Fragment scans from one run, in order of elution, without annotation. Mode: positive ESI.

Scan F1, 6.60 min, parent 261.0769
(98.9721, 34),
(132.9901, 36),
(140.1854, 34),
(158.1158, 32),
(164.0076, 34),
(180.9485, 34),
(183.1341, 29),
(197.0563, 34),
(216.9260, 31),
(217.9942, 37),
(231.1109, 40),
(258.2780, 33),
(259.0873, 35),
(259.1190, 23),
(259.1725, 28),
(259.2842, 100)

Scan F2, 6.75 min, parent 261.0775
(54.9506, 43),
(178.0771, 60),
(193.1428, 62),
(199.1880, 42),
(204.9873, 43),
(212.1054, 59),
(218.9533, 41),
(219.1006, 45),
(220.9780, 50),
(226.1583, 44),
(239.9739, 41),
(258.2934, 48),
(259.0783, 51),
(259.1087, 51),
(259.1631, 50),
(259.2813, 100)

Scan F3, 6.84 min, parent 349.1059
(148.0056, 38),
(149.0241, 38),
(156.9991, 44),
(181.1224, 52),
(188.9561, 47),
(189.0683, 45),
(199.1681, 49),
(207.7600, 45),
(208.9636, 44),
(212.0298, 36),
(218.1763, 40),
(229.1937, 43),
(271.1026, 35),
(288.2633, 57),
(304.2336, 44),
(309.2079, 100),
(310.2117, 45),
(346.2631, 64),
(347.1635, 62),
(347.2525, 32)

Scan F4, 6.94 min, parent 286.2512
(102.0884, 12),
(111.1125, 12),
(162.9463, 12),
(183.0610, 13),
(187.1112, 17),
(188.0842, 12),
(194.0033, 17),
(197.8528, 15),
(198.9067, 13),
(208.9719, 12),
(220.9360, 16),
(229.2145, 16),
(243.1310, 15),
(244.2525, 15),
(249.1598, 16),
(249.7570, 23),
(268.3002, 12),
(284.1657, 19),
(284.2429, 10),
(284.2956, 31),
(284.3319, 100)

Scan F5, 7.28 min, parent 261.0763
(119.0987, 47),
(121.9651, 63),
(147.0630, 62),
(181.1225, 56),
(184.1156, 47),
(215.9540, 44),
(219.1327, 49),
(225.1267, 60),
(238.9389, 44),
(251.8690, 46),
(258.2776, 100),
(259.0815, 52),
(259.1116, 85),
(259.1908, 62),
(259.2859, 98)

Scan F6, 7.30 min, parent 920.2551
(200.2312, 67),
(226.9536, 86),
(242.9236, 64),
(265.9666, 66),
(269.9571, 57),
(289.9248, 60),
(311.0118, 56),
(362.9152, 64),
(447.8489, 56),
(473.2787, 54),
(605.8996, 73),
(623.7468, 54),
(676.8577, 63),
(677.9726, 91),
(719.8779, 66),
(784.1146, 69),
(785.0845, 69),
(790.0549, 66),
(820.3745, 100),
(843.3819, 71),
(845.7704, 59),
(845.9094, 63)

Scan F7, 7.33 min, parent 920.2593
(133.9881, 54),
(226.9494, 57),
(343.9678, 66),
(414.7636, 57),
(422.2871, 60),
(497.1679, 70),
(501.3342, 58),
(529.3038, 63),
(544.1303, 52),
(582.2460, 64),
(637.2488, 66),
(641.2438, 67),
(645.2462, 54),
(677.9794, 64),
(719.1036, 69),
(736.3951, 60),
(757.8203, 63),
(788.0992, 52),
(789.9945, 100),
(819.4081, 55),
(876.7405, 67),
(902.4164, 60)

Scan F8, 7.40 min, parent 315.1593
(128.0523, 55),
(161.1051, 59),
(163.9389, 64),
(171.0129, 49),
(194.9556, 54),
(214.8851, 57),
(215.0514, 70),
(226.9999, 55),
(229.1517, 49),
(242.9299, 97),
(245.0623, 89),
(245.1745, 64),
(276.0268, 49),
(297.1633, 47),
(313.0720, 53),
(313.1178, 55),
(313.1630, 42),
(313.2104, 100),
(315.1613, 70)

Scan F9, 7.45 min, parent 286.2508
(111.1150, 29),
(122.0994, 34),
(145.0694, 33),
(165.9069, 29),
(185.8861, 24),
(202.1509, 39),
(210.1942, 23),
(231.1082, 23),
(241.2365, 30),
(247.8932, 32),
(255.1297, 30),
(266.2625, 39),
(268.3038, 54),
(268.8927, 31),
(269.3138, 29),
(269.9641, 23),
(284.2137, 37),
(284.2980, 42),
(284.3282, 100)

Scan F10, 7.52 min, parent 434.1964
(122.0289, 31),
(124.0841, 38),
(149.0192, 32),
(157.0865, 32),
(173.0776, 31),
(235.1307, 31),
(246.8381, 35),
(288.9281, 35),
(295.9534, 30),
(299.1149, 31),
(311.1944, 36),
(317.9534, 35),
(321.1657, 35),
(324.2867, 32),
(324.9751, 32),
(353.2881, 39),
(374.2649, 100),
(391.3183, 35),
(415.2578, 43),
(429.8159, 49),
(432.2362, 38),
(432.4024, 30)

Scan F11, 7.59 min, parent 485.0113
(97.1158, 72),
(111.0833, 70),
(125.9620, 55),
(128.9545, 64),
(167.0542, 55),
(210.1158, 53),
(226.9487, 57),
(311.1977, 53),
(311.2854, 54),
(349.3322, 58),
(349.8866, 59),
(350.1919, 57),
(366.2701, 69),
(381.0992, 54),
(383.9170, 69),
(400.9822, 64),
(412.1772, 69),
(415.9269, 62),
(441.2953, 57),
(447.4780, 84),
(481.2428, 54),
(482.2957, 100)

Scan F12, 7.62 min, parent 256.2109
(96.0889, 92),
(120.9867, 100),
(121.1028, 71),
(153.1283, 86),
(168.1465, 71),
(181.0500, 73),
(212.1281, 82),
(217.8822, 78),
(222.0437, 69),
(229.9020, 94),
(238.1150, 100),
(239.1493, 94),
(251.9192, 86)

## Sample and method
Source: Cyanobacteria
Mass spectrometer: maXis
Preparation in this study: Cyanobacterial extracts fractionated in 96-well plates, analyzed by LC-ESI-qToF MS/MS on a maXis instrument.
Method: LC-ESI-qToF MS/MS, maXis
Study: Cyanobacteria
Accession: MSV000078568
